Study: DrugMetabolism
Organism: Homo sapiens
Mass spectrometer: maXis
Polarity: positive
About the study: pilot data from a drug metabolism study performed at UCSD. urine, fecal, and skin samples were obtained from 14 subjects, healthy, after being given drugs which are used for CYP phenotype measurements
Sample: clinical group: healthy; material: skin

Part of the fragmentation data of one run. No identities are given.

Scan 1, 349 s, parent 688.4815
81.026 / 293 | 99.076 / 302 | 101.091 / 243 | 115.072 / 331 | 117.087 / 621 | 156.092 / 178 | 157.100 / 479 | 173.116 / 130 | 175.132 / 601 | 185.115 / 525 | 186.122 / 999 | 214.135 / 314 | 215.144 / 531 | 233.172 / 353 | 235.160 / 117 | 243.157 / 275 | 244.165 / 516 | 272.179 / 161 | 273.187 / 379 | 302.207 / 242 | 302.708 / 143 | 313.199 / 118 | 331.213 / 236 | 387.236 / 210 | 389.249 / 258 | 445.279 / 398 | 447.296 / 273 | 503.315 / 201 | 505.336 / 337 | 506.340 / 135 | 563.379 / 282 | 621.420 / 206 | 679.458 / 254 | 686.449 / 724 | 686.954 / 415 | 688.488 / 174

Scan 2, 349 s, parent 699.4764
117.085 / 15 | 118.090 / 12 | 175.133 / 8 | 186.123 / 19 | 215.142 / 17 | 215.164 / 8 | 233.170 / 13 | 244.165 / 26 | 273.186 / 18 | 301.241 / 7 | 302.215 / 11 | 331.220 / 11 | 337.110 / 15 | 349.182 / 15 | 360.245 / 7 | 389.248 / 8 | 389.274 / 14 | 503.320 / 14 | 505.345 / 7 | 563.369 / 8 | 621.429 / 10 | 687.481 / 16 | 696.427 / 60 | 696.916 / 52 | 696.992 / 21 | 697.426 / 33 | 697.490 / 24 | 697.556 / 8 | 697.900 / 8 | 697.969 / 22 | 699.477 / 999

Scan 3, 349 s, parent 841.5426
117.083 / 19 | 151.111 / 9 | 175.131 / 9 | 225.108 / 10 | 263.160 / 10 | 290.205 / 12 | 323.075 / 12 | 349.263 / 14 | 367.114 / 14 | 375.196 / 12 | 383.278 / 10 | 411.142 / 27 | 427.309 / 38 | 445.313 / 37 | 455.167 / 23 | 469.314 / 10 | 471.331 / 16 | 489.340 / 76 | 533.368 / 64 | 534.337 / 9 | 534.375 / 11 | 535.354 / 10 | 551.293 / 13 | 577.399 / 13 | 595.340 / 15 | 659.917 / 9 | 757.004 / 14 | 809.321 / 9 | 820.560 / 22 | 821.558 / 13 | 822.562 / 10 | 837.523 / 13 | 838.541 / 12 | 838.584 / 18 | 839.579 / 44 | 841.542 / 999

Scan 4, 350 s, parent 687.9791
81.026 / 399 | 101.091 / 474 | 115.071 / 655 | 117.087 / 791 | 156.093 / 377 | 157.100 / 669 | 175.132 / 427 | 185.115 / 809 | 186.123 / 999 | 214.136 / 637 | 215.146 / 823 | 233.174 / 425 | 235.161 / 203 | 243.156 / 359 | 244.165 / 981 | 255.154 / 254 | 272.181 / 468 | 273.186 / 719 | 302.207 / 274 | 331.210 / 240 | 387.234 / 248 | 389.252 / 599 | 445.277 / 407 | 447.284 / 346 | 503.318 / 325 | 505.333 / 269 | 561.362 / 192 | 563.373 / 409 | 619.405 / 220 | 621.416 / 364 | 679.460 / 402 | 680.467 / 226 | 684.459 / 502 | 684.948 / 622 | 685.479 / 532 | 686.455 / 350

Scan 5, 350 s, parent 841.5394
99.079 / 12 | 117.088 / 19 | 175.130 / 8 | 291.211 / 8 | 323.081 / 9 | 367.112 / 13 | 383.273 / 12 | 393.205 / 11 | 411.138 / 19 | 427.304 / 17 | 445.308 / 20 | 455.165 / 16 | 471.328 / 13 | 472.342 / 7 | 489.338 / 44 | 490.341 / 16 | 503.317 / 7 | 507.266 / 8 | 515.354 / 11 | 529.279 / 18 | 530.278 / 13 | 533.371 / 69 | 551.288 / 9 | 577.396 / 7 | 595.323 / 13 | 679.460 / 9 | 820.560 / 15 | 821.550 / 10 | 828.575 / 8 | 837.495 / 10 | 837.589 / 8 | 838.561 / 9 | 839.536 / 18 | 839.583 / 21 | 840.018 / 8 | 841.542 / 999

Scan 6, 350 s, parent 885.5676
221.134 / 7 | 265.270 / 8 | 287.143 / 9 | 313.235 / 8 | 323.093 / 8 | 339.249 / 11 | 367.116 / 14 | 369.122 / 7 | 398.225 / 7 | 411.132 / 15 | 427.297 / 13 | 428.339 / 9 | 445.313 / 20 | 446.354 / 7 | 455.170 / 11 | 471.328 / 10 | 489.340 / 20 | 499.193 / 7 | 507.260 / 10 | 533.365 / 33 | 534.371 / 14 | 551.288 / 8 | 577.390 / 26 | 621.430 / 7 | 639.348 / 24 | 864.584 / 18 | 865.583 / 20 | 881.609 / 8 | 882.039 / 8 | 882.066 / 8 | 882.528 / 8 | 882.625 / 7 | 883.568 / 22 | 883.636 / 12 | 884.051 / 11 | 885.567 / 999

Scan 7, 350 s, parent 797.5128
87.040 / 7 | 165.093 / 9 | 173.097 / 7 | 177.113 / 9 | 295.226 / 8 | 323.112 / 9 | 331.302 / 8 | 337.095 / 7 | 339.252 / 8 | 367.112 / 29 | 377.723 / 7 | 384.265 / 7 | 401.289 / 7 | 411.140 / 26 | 427.300 / 12 | 445.313 / 48 | 446.314 / 9 | 471.327 / 8 | 485.349 / 11 | 489.342 / 79 | 490.341 / 19 | 503.286 / 7 | 533.361 / 19 | 551.297 / 12 | 569.316 / 10 | 595.329 / 8 | 776.539 / 20 | 780.539 / 7 | 793.472 / 13 | 793.523 / 16 | 793.566 / 9 | 794.347 / 8 | 794.501 / 21 | 794.601 / 15 | 795.548 / 37 | 797.513 / 999

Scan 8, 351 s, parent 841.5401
133.085 / 9 | 175.131 / 13 | 233.170 / 9 | 287.151 / 7 | 323.086 / 9 | 339.255 / 7 | 365.136 / 7 | 367.113 / 46 | 393.203 / 9 | 401.281 / 9 | 411.137 / 36 | 427.304 / 26 | 445.314 / 24 | 446.312 / 15 | 455.175 / 14 | 471.317 / 10 | 472.328 / 8 | 489.343 / 56 | 490.340 / 12 | 507.284 / 17 | 515.374 / 8 | 529.289 / 19 | 533.365 / 31 | 534.365 / 19 | 551.302 / 14 | 569.302 / 9 | 595.315 / 10 | 820.557 / 15 | 821.575 / 12 | 837.575 / 8 | 838.499 / 11 | 838.580 / 9 | 838.605 / 9 | 838.735 / 10 | 839.572 / 34 | 841.540 / 999

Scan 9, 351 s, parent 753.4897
219.803 / 8 | 259.207 / 11 | 264.259 / 9 | 277.213 / 8 | 279.058 / 18 | 282.183 / 11 | 309.192 / 12 | 323.073 / 12 | 339.202 / 9 | 339.263 / 9 | 367.117 / 32 | 383.246 / 9 | 383.275 / 11 | 383.355 / 10 | 401.288 / 22 | 411.141 / 20 | 421.242 / 8 | 427.299 / 14 | 445.314 / 67 | 446.318 / 10 | 489.342 / 48 | 490.342 / 22 | 507.270 / 16 | 576.506 / 14 | 591.447 / 10 | 729.760 / 9 | 736.555 / 10 | 738.547 / 8 | 749.522 / 10 | 749.948 / 9 | 750.476 / 8 | 750.544 / 8 | 751.444 / 18 | 751.515 / 41 | 751.652 / 12 | 753.489 / 999

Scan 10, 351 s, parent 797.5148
87.036 / 7 | 89.058 / 7 | 184.069 / 8 | 203.182 / 7 | 225.122 / 6 | 247.175 / 7 | 283.270 / 6 | 287.149 / 8 | 313.232 / 7 | 323.085 / 17 | 324.106 / 9 | 337.102 / 18 | 357.261 / 10 | 367.115 / 32 | 383.345 / 7 | 401.287 / 22 | 411.139 / 23 | 445.317 / 38 | 446.313 / 18 | 455.155 / 6 | 457.143 / 6 | 489.343 / 42 | 490.342 / 10 | 533.368 / 13 | 534.369 / 10 | 551.294 / 15 | 771.381 / 7 | 776.552 / 20 | 780.542 / 9 | 793.565 / 7 | 794.053 / 9 | 794.483 / 17 | 794.535 / 7 | 795.478 / 9 | 795.538 / 45 | 797.516 / 999

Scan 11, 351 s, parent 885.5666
166.126 / 6 | 215.109 / 7 | 279.063 / 9 | 287.143 / 8 | 323.078 / 13 | 357.267 / 8 | 367.114 / 25 | 401.286 / 19 | 411.139 / 26 | 412.138 / 7 | 427.307 / 8 | 439.350 / 8 | 442.345 / 7 | 445.307 / 14 | 446.306 / 8 | 455.164 / 18 | 471.335 / 6 | 472.329 / 7 | 489.339 / 42 | 490.343 / 14 | 507.273 / 11 | 515.349 / 12 | 533.367 / 46 | 534.364 / 15 | 551.290 / 15 | 577.388 / 28 | 595.324 / 10 | 750.706 / 7 | 773.569 / 7 | 864.606 / 12 | 865.598 / 9 | 881.600 / 11 | 882.629 / 13 | 883.603 / 27 | 883.702 / 7 | 885.566 / 999

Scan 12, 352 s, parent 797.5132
137.102 / 6 | 153.125 / 6 | 177.110 / 6 | 184.072 / 5 | 269.133 / 6 | 321.247 / 7 | 323.085 / 17 | 337.112 / 7 | 357.262 / 6 | 367.111 / 20 | 393.227 / 6 | 411.135 / 12 | 427.305 / 12 | 428.302 / 7 | 429.323 / 6 | 445.313 / 48 | 446.309 / 8 | 463.244 / 13 | 483.337 / 6 | 489.337 / 39 | 490.348 / 15 | 491.340 / 6 | 494.271 / 5 | 551.302 / 8 | 563.377 / 6 | 577.401 / 6 | 776.546 / 6 | 793.437 / 6 | 793.548 / 12 | 793.971 / 7 | 794.457 / 9 | 794.501 / 13 | 794.626 / 6 | 795.506 / 26 | 795.534 / 24 | 797.515 / 999

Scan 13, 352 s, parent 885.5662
133.081 / 6 | 158.088 / 10 | 185.199 / 6 | 218.228 / 7 | 237.141 / 6 | 323.084 / 8 | 357.258 / 7 | 367.110 / 19 | 375.206 / 7 | 383.276 / 7 | 401.280 / 11 | 411.135 / 12 | 427.310 / 8 | 437.225 / 7 | 439.356 / 22 | 445.310 / 18 | 455.163 / 15 | 471.321 / 13 | 489.338 / 39 | 507.272 / 7 | 515.364 / 9 | 533.358 / 40 | 534.370 / 6 | 576.401 / 7 | 577.390 / 6 | 595.328 / 18 | 596.324 / 10 | 639.351 / 6 | 802.097 / 6 | 857.538 / 6 | 864.591 / 13 | 865.573 / 10 | 881.610 / 7 | 882.605 / 12 | 883.574 / 17 | 885.566 / 999

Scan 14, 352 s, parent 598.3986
89.055 / 49 | 125.127 / 29 | 141.155 / 20 | 153.089 / 24 | 155.096 / 49 | 156.100 / 19 | 175.128 / 20 | 177.106 / 33 | 185.188 / 59 | 186.093 / 22 | 187.037 / 30 | 188.100 / 19 | 221.147 / 24 | 246.996 / 20 | 261.128 / 21 | 272.188 / 26 | 275.087 / 34 | 276.158 / 36 | 283.180 / 28 | 342.791 / 19 | 365.129 / 33 | 390.211 / 20 | 415.252 / 27 | 421.343 / 24 | 459.273 / 26 | 477.437 / 26 | 515.388 / 91 | 516.398 / 41 | 527.296 / 21 | 595.401 / 40 | 595.438 / 69 | 595.856 / 33 | 595.908 / 36 | 596.360 / 36 | 596.422 / 73 | 598.397 / 999

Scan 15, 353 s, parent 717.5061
81.026 / 133 | 87.038 / 187 | 99.078 / 161 | 115.074 / 109 | 117.087 / 679 | 157.099 / 358 | 175.130 / 233 | 176.137 / 109 | 177.120 / 130 | 186.122 / 999 | 187.122 / 150 | 206.136 / 187 | 215.143 / 717 | 233.173 / 403 | 244.164 / 418 | 273.189 / 377 | 302.208 / 513 | 302.710 / 128 | 313.201 / 161 | 331.219 / 209 | 389.251 / 237 | 390.258 / 123 | 447.293 / 391 | 465.336 / 154 | 483.359 / 130 | 503.319 / 150 | 505.339 / 266 | 561.367 / 209 | 563.376 / 290 | 621.417 / 489 | 679.462 / 135 | 714.449 / 123 | 714.498 / 140 | 714.561 / 133 | 715.524 / 624 | 717.500 / 394

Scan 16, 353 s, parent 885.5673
133.081 / 7 | 194.157 / 6 | 323.081 / 10 | 339.248 / 12 | 352.699 / 8 | 367.111 / 14 | 375.433 / 6 | 383.277 / 8 | 401.288 / 12 | 411.140 / 21 | 439.364 / 14 | 445.308 / 19 | 445.376 / 7 | 446.311 / 11 | 455.160 / 16 | 471.325 / 10 | 489.337 / 42 | 490.348 / 9 | 507.271 / 19 | 515.140 / 7 | 515.350 / 12 | 525.276 / 8 | 533.370 / 29 | 534.370 / 8 | 551.306 / 7 | 577.395 / 25 | 578.391 / 7 | 595.322 / 19 | 653.607 / 7 | 864.575 / 17 | 865.571 / 7 | 881.612 / 10 | 882.606 / 8 | 883.528 / 12 | 883.605 / 36 | 885.567 / 999

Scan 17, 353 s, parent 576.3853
87.038 / 24 | 89.054 / 26 | 99.111 / 20 | 123.115 / 18 | 135.113 / 26 | 149.124 / 32 | 163.150 / 18 | 166.088 / 18 | 188.114 / 18 | 198.154 / 20 | 232.131 / 18 | 245.105 / 21 | 265.142 / 21 | 265.246 / 18 | 277.215 / 27 | 281.245 / 41 | 283.172 / 21 | 284.179 / 22 | 295.233 / 24 | 299.257 / 23 | 313.239 / 25 | 326.163 / 20 | 337.104 / 94 | 357.257 / 42 | 358.264 / 24 | 365.136 / 32 | 375.190 / 30 | 393.198 / 20 | 397.336 / 21 | 437.222 / 32 | 559.453 / 24 | 573.342 / 70 | 573.419 / 53 | 573.900 / 44 | 574.375 / 45 | 576.384 / 999

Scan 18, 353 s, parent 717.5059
81.026 / 110 | 99.076 / 184 | 100.081 / 77 | 101.091 / 182 | 115.067 / 82 | 117.087 / 715 | 157.101 / 227 | 157.121 / 154 | 175.130 / 625 | 186.123 / 999 | 215.143 / 678 | 216.146 / 80 | 233.175 / 370 | 244.165 / 463 | 273.185 / 496 | 291.214 / 141 | 302.210 / 275 | 302.712 / 89 | 331.232 / 97 | 360.252 / 145 | 360.747 / 80 | 371.241 / 91 | 389.252 / 207 | 445.277 / 79 | 447.286 / 134 | 487.323 / 98 | 505.333 / 223 | 506.333 / 81 | 563.374 / 196 | 621.417 / 207 | 679.467 / 98 | 680.469 / 113 | 714.513 / 94 | 715.497 / 194 | 715.537 / 215 | 717.510 / 182

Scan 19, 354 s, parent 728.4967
81.024 / 9 | 115.071 / 25 | 117.086 / 19 | 133.085 / 7 | 157.121 / 7 | 175.134 / 23 | 186.123 / 29 | 215.143 / 28 | 233.173 / 15 | 264.186 / 9 | 273.187 / 8 | 291.227 / 8 | 311.719 / 8 | 337.102 / 124 | 338.110 / 24 | 339.106 / 8 | 360.246 / 9 | 398.280 / 8 | 413.266 / 11 | 505.337 / 25 | 563.382 / 11 | 647.453 / 8 | 723.772 / 8 | 724.471 / 15 | 724.963 / 54 | 725.394 / 16 | 725.478 / 31 | 725.531 / 11 | 725.890 / 8 | 726.011 / 40 | 726.519 / 33 | 726.571 / 12 | 726.896 / 12 | 728.497 / 999

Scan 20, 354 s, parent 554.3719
123.076 / 80 | 133.082 / 84 | 137.096 / 53 | 139.107 / 38 | 141.160 / 36 | 165.121 / 44 | 173.119 / 45 | 177.113 / 75 | 181.115 / 36 | 203.144 / 36 | 233.170 / 37 | 239.239 / 117 | 277.215 / 279 | 278.219 / 93 | 295.226 / 274 | 298.353 / 41 | 385.296 / 39 | 417.238 / 44 | 442.311 / 34 | 471.360 / 354 | 472.367 / 142 | 472.783 / 35 | 516.448 / 37 | 543.384 / 36 | 543.883 / 38 | 544.881 / 39 | 546.864 / 37 | 550.624 / 90 | 551.319 / 79 | 551.410 / 59 | 551.632 / 694 | 552.327 / 37 | 552.369 / 70 | 552.633 / 213 | 554.372 / 999

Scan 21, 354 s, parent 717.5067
81.026 / 290 | 99.075 / 345 | 101.092 / 228 | 115.072 / 171 | 117.087 / 755 | 157.100 / 473 | 157.121 / 190 | 175.131 / 495 | 185.114 / 162 | 186.122 / 999 | 206.138 / 167 | 215.144 / 936 | 233.173 / 437 | 235.158 / 111 | 244.164 / 772 | 273.188 / 665 | 291.213 / 112 | 302.210 / 275 | 302.710 / 157 | 313.202 / 163 | 331.225 / 284 | 371.240 / 134 | 387.237 / 132 | 389.252 / 434 | 390.257 / 140 | 445.279 / 142 | 447.297 / 472 | 505.337 / 457 | 506.340 / 107 | 561.358 / 116 | 563.377 / 450 | 621.417 / 262 | 622.424 / 133 | 679.465 / 379 | 680.462 / 106 | 715.532 / 186

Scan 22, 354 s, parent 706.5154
79.060 / 63 | 87.039 / 173 | 99.076 / 219 | 101.090 / 98 | 108.081 / 999 | 115.072 / 283 | 117.087 / 884 | 137.104 / 660 | 146.110 / 77 | 157.120 / 299 | 159.135 / 91 | 166.126 / 350 | 175.129 / 936 | 176.133 / 170 | 195.147 / 254 | 204.151 / 474 | 224.167 / 75 | 233.174 / 632 | 234.176 / 124 | 251.185 / 82 | 262.194 / 386 | 263.198 / 72 | 291.216 / 306 | 337.105 / 80 | 349.254 / 113 | 365.137 / 325 | 367.272 / 110 | 401.285 / 138 | 425.308 / 137 | 445.312 / 78 | 541.391 / 91 | 687.475 / 130 | 702.953 / 101 | 703.459 / 77 | 703.528 / 142 | 704.523 / 71

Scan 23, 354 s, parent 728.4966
108.081 / 8 | 117.087 / 11 | 141.141 / 5 | 157.096 / 5 | 175.130 / 15 | 186.122 / 12 | 215.139 / 7 | 233.176 / 5 | 243.153 / 6 | 244.169 / 5 | 273.186 / 7 | 281.199 / 6 | 291.215 / 6 | 331.224 / 6 | 331.729 / 6 | 337.106 / 46 | 338.109 / 14 | 390.258 / 6 | 447.293 / 5 | 459.278 / 6 | 505.331 / 11 | 563.372 / 10 | 621.418 / 9 | 717.510 / 5 | 724.461 / 14 | 724.974 / 18 | 725.464 / 20 | 725.558 / 7 | 726.018 / 27 | 726.472 / 5 | 726.519 / 28 | 728.497 / 999

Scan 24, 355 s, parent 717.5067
81.026 / 299 | 99.076 / 309 | 101.091 / 155 | 115.071 / 257 | 117.087 / 510 | 157.100 / 399 | 175.131 / 537 | 185.114 / 129 | 186.122 / 999 | 206.139 / 127 | 214.136 / 130 | 215.144 / 916 | 233.173 / 351 | 235.160 / 109 | 244.165 / 691 | 273.187 / 599 | 291.217 / 144 | 302.207 / 300 | 302.708 / 183 | 313.199 / 98 | 331.216 / 201 | 331.730 / 101 | 360.254 / 91 | 371.242 / 138 | 387.235 / 101 | 389.251 / 420 | 445.276 / 128 | 447.295 / 483 | 448.297 / 138 | 505.336 / 466 | 506.339 / 121 | 563.380 / 343 | 564.379 / 115 | 621.418 / 340 | 679.460 / 238 | 715.516 / 181

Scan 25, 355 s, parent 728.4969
87.040 / 7 | 99.077 / 8 | 117.086 / 24 | 157.100 / 7 | 157.118 / 7 | 175.130 / 13 | 186.121 / 9 | 215.146 / 11 | 244.164 / 12 | 273.189 / 18 | 302.211 / 8 | 337.098 / 9 | 387.236 / 6 | 389.252 / 10 | 415.362 / 5 | 447.285 / 7 | 505.330 / 13 | 563.370 / 8 | 621.419 / 7 | 717.504 / 6 | 718.002 / 6 | 724.971 / 14 | 725.437 / 11 | 725.507 / 12 | 725.897 / 5 | 726.016 / 33 | 726.519 / 35 | 728.497 / 999

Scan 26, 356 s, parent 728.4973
115.071 / 7 | 117.085 / 6 | 133.082 / 12 | 175.134 / 6 | 186.121 / 20 | 195.143 / 7 | 206.138 / 6 | 215.148 / 20 | 233.171 / 7 | 244.162 / 14 | 273.187 / 21 | 313.195 / 6 | 331.227 / 6 | 360.264 / 6 | 415.360 / 6 | 447.300 / 10 | 504.328 / 6 | 505.328 / 6 | 563.360 / 6 | 621.425 / 7 | 679.463 / 9 | 717.527 / 6 | 724.460 / 6 | 724.964 / 15 | 725.392 / 5 | 725.513 / 12 | 726.025 / 17 | 726.512 / 17 | 728.497 / 999

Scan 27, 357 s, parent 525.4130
85.098 / 28 | 89.055 / 60 | 90.059 / 39 | 97.098 / 40 | 98.099 / 28 | 117.085 / 23 | 125.094 / 32 | 127.138 / 54 | 133.081 / 38 | 177.108 / 23 | 181.078 / 25 | 239.148 / 126 | 247.172 / 28 | 249.090 / 33 | 251.202 / 21 | 266.187 / 25 | 268.103 / 24 | 270.242 / 31 | 333.194 / 32 | 353.976 / 23 | 382.057 / 30 | 385.227 / 44 | 421.182 / 29 | 423.208 / 23 | 447.350 / 29 | 449.393 / 125 | 481.287 / 23 | 507.410 / 28 | 508.470 / 32 | 508.523 / 24 | 509.414 / 57 | 522.598 / 446 | 523.548 / 29 | 523.604 / 258 | 523.648 / 45 | 525.414 / 999

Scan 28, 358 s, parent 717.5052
81.025 / 266 | 87.038 / 200 | 99.075 / 434 | 101.092 / 508 | 115.073 / 573 | 117.087 / 714 | 157.101 / 611 | 157.120 / 226 | 175.130 / 741 | 185.115 / 455 | 186.123 / 864 | 214.136 / 540 | 215.143 / 938 | 233.176 / 456 | 243.157 / 470 | 244.163 / 999 | 272.179 / 176 | 273.185 / 722 | 302.206 / 334 | 331.216 / 243 | 360.250 / 186 | 387.235 / 229 | 389.251 / 484 | 445.273 / 393 | 447.294 / 447 | 503.321 / 173 | 505.331 / 501 | 563.378 / 410 | 564.374 / 162 | 621.413 / 430 | 679.459 / 285 | 713.972 / 763 | 714.479 / 459 | 715.487 / 187 | 715.530 / 248 | 717.499 / 202

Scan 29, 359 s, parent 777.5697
133.082 / 6 | 229.209 / 5 | 773.620 / 12 | 774.603 / 7 | 775.534 / 44 | 777.570 / 999

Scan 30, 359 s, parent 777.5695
133.081 / 6 | 773.615 / 10 | 774.608 / 7 | 775.478 / 22 | 775.534 / 46 | 777.570 / 999

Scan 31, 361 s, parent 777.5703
117.087 / 21 | 131.068 / 10 | 133.082 / 23 | 137.102 / 8 | 141.164 / 13 | 157.105 / 8 | 175.133 / 16 | 215.144 / 9 | 229.212 / 9 | 239.152 / 8 | 267.177 / 11 | 273.166 / 9 | 275.081 / 12 | 307.203 / 10 | 331.221 / 10 | 360.246 / 10 | 393.142 / 8 | 415.252 / 12 | 459.287 / 13 | 461.272 / 7 | 503.296 / 9 | 506.322 / 8 | 525.848 / 8 | 614.525 / 9 | 635.387 / 18 | 751.763 / 7 | 773.545 / 17 | 773.589 / 11 | 774.575 / 10 | 774.653 / 8 | 774.849 / 8 | 775.004 / 8 | 775.471 / 93 | 775.530 / 156 | 776.006 / 13 | 777.570 / 999

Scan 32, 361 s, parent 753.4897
117.087 / 28 | 133.082 / 11 | 186.121 / 18 | 215.144 / 16 | 233.176 / 16 | 245.159 / 12 | 255.119 / 9 | 279.057 / 19 | 313.235 / 15 | 323.086 / 28 | 340.230 / 10 | 357.261 / 15 | 367.115 / 16 | 383.272 / 16 | 389.259 / 8 | 401.293 / 42 | 402.284 / 11 | 437.229 / 8 | 445.316 / 57 | 447.296 / 9 | 463.238 / 8 | 481.254 / 9 | 505.334 / 16 | 507.283 / 16 | 563.383 / 9 | 621.413 / 15 | 749.479 / 9 | 749.520 / 13 | 750.471 / 10 | 750.520 / 24 | 750.652 / 8 | 751.447 / 12 | 751.522 / 20 | 751.618 / 8 | 753.487 / 999

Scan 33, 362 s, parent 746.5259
81.026 / 251 | 99.074 / 199 | 101.091 / 165 | 115.073 / 193 | 117.086 / 686 | 157.117 / 294 | 159.135 / 127 | 175.131 / 583 | 185.115 / 166 | 186.122 / 999 | 206.138 / 166 | 215.143 / 875 | 233.175 / 563 | 235.159 / 163 | 244.163 / 585 | 273.187 / 738 | 291.214 / 125 | 302.207 / 310 | 331.212 / 199 | 331.730 / 166 | 360.253 / 169 | 389.250 / 398 | 447.291 / 660 | 448.291 / 147 | 503.322 / 167 | 505.335 / 347 | 506.339 / 183 | 563.371 / 525 | 564.383 / 150 | 619.404 / 133 | 621.420 / 331 | 622.425 / 176 | 679.461 / 438 | 737.499 / 222 | 738.507 / 154 | 744.841 / 276

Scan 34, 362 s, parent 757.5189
101.091 / 6 | 117.085 / 6 | 175.134 / 23 | 186.122 / 24 | 191.126 / 6 | 215.144 / 9 | 244.164 / 17 | 273.191 / 8 | 323.085 / 12 | 331.232 / 9 | 337.105 / 6 | 357.259 / 14 | 360.758 / 6 | 367.116 / 7 | 372.249 / 6 | 389.265 / 7 | 402.289 / 10 | 445.229 / 7 | 445.306 / 13 | 446.319 / 7 | 447.293 / 13 | 505.325 / 7 | 621.416 / 11 | 679.443 / 8 | 680.468 / 7 | 746.522 / 6 | 747.024 / 9 | 753.202 / 6 | 753.489 / 151 | 754.494 / 229 | 755.042 / 40 | 755.500 / 67 | 757.518 / 999

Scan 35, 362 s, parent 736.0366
87.039 / 148 | 99.076 / 338 | 101.092 / 199 | 108.082 / 540 | 115.072 / 236 | 117.088 / 848 | 137.104 / 578 | 146.107 / 66 | 157.119 / 273 | 159.134 / 92 | 166.126 / 532 | 173.115 / 70 | 175.130 / 929 | 176.131 / 102 | 195.146 / 191 | 204.151 / 459 | 205.157 / 62 | 215.162 / 54 | 233.176 / 731 | 234.177 / 165 | 247.830 / 112 | 251.185 / 70 | 262.194 / 362 | 291.217 / 410 | 291.724 / 99 | 292.218 / 62 | 320.237 / 100 | 349.251 / 127 | 367.271 / 147 | 368.273 / 59 | 425.311 / 167 | 483.354 / 73 | 541.385 / 61 | 599.439 / 54 | 732.521 / 119 | 733.541 / 999

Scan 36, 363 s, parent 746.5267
81.026 / 178 | 99.076 / 303 | 101.091 / 204 | 115.072 / 364 | 117.087 / 705 | 157.101 / 368 | 175.130 / 664 | 177.119 / 123 | 185.116 / 203 | 186.123 / 999 | 206.139 / 102 | 214.137 / 143 | 215.143 / 697 | 233.173 / 317 | 235.161 / 117 | 244.164 / 746 | 273.186 / 432 | 291.217 / 97 | 302.209 / 400 | 313.199 / 98 | 331.218 / 164 | 389.252 / 386 | 390.252 / 100 | 445.278 / 124 | 447.295 / 482 | 448.298 / 178 | 503.317 / 245 | 505.335 / 381 | 561.363 / 136 | 563.378 / 374 | 564.376 / 176 | 621.419 / 346 | 622.420 / 119 | 679.458 / 260 | 737.503 / 257 | 744.845 / 204

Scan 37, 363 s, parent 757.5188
99.076 / 5 | 101.092 / 6 | 117.086 / 6 | 157.101 / 7 | 157.117 / 5 | 175.131 / 6 | 186.120 / 15 | 215.141 / 7 | 233.174 / 7 | 244.165 / 12 | 273.187 / 19 | 323.085 / 8 | 331.222 / 7 | 337.104 / 5 | 357.264 / 6 | 389.264 / 6 | 401.282 / 12 | 402.285 / 5 | 445.318 / 9 | 447.285 / 10 | 447.319 / 6 | 505.334 / 7 | 563.376 / 6 | 679.455 / 8 | 753.491 / 85 | 754.493 / 122 | 755.034 / 38 | 755.504 / 45 | 756.009 / 11 | 757.518 / 999

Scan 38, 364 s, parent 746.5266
81.025 / 153 | 99.075 / 330 | 101.092 / 285 | 115.072 / 439 | 117.087 / 643 | 157.102 / 358 | 175.130 / 694 | 185.114 / 313 | 186.122 / 999 | 214.135 / 157 | 215.146 / 683 | 233.174 / 501 | 244.166 / 967 | 272.181 / 182 | 273.187 / 646 | 291.215 / 204 | 302.206 / 395 | 302.710 / 156 | 331.226 / 296 | 389.254 / 467 | 390.254 / 153 | 445.274 / 176 | 447.292 / 533 | 448.302 / 155 | 503.317 / 275 | 505.338 / 430 | 506.336 / 145 | 561.357 / 233 | 563.380 / 334 | 564.385 / 214 | 621.417 / 499 | 622.422 / 162 | 677.443 / 149 | 679.459 / 515 | 737.501 / 300 | 744.839 / 133

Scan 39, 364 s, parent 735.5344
87.038 / 178 | 99.076 / 237 | 101.091 / 185 | 108.081 / 481 | 115.071 / 273 | 117.087 / 754 | 137.103 / 367 | 146.108 / 60 | 157.119 / 195 | 166.126 / 337 | 173.115 / 104 | 175.131 / 999 | 176.134 / 124 | 195.147 / 174 | 204.152 / 470 | 224.167 / 74 | 233.174 / 810 | 234.178 / 103 | 262.194 / 354 | 291.218 / 383 | 291.722 / 64 | 292.222 / 77 | 309.226 / 58 | 320.239 / 53 | 320.744 / 62 | 347.244 / 57 | 349.261 / 91 | 367.270 / 98 | 368.267 / 52 | 407.296 / 72 | 425.314 / 145 | 483.353 / 115 | 484.350 / 54 | 541.394 / 54 | 732.511 / 63 | 733.538 / 92

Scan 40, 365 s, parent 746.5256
81.026 / 236 | 99.076 / 338 | 101.092 / 221 | 115.071 / 351 | 117.087 / 761 | 157.103 / 291 | 157.118 / 214 | 175.132 / 619 | 185.115 / 309 | 186.123 / 999 | 206.138 / 171 | 214.137 / 224 | 215.144 / 941 | 233.174 / 528 | 244.166 / 845 | 273.186 / 800 | 302.207 / 462 | 313.195 / 156 | 331.226 / 402 | 371.239 / 152 | 387.237 / 221 | 389.252 / 635 | 445.278 / 255 | 447.295 / 534 | 503.322 / 152 | 505.335 / 503 | 506.335 / 176 | 561.367 / 185 | 563.378 / 431 | 621.419 / 338 | 622.420 / 217 | 677.437 / 153 | 679.459 / 369 | 737.502 / 345 | 742.994 / 184 | 743.501 / 205
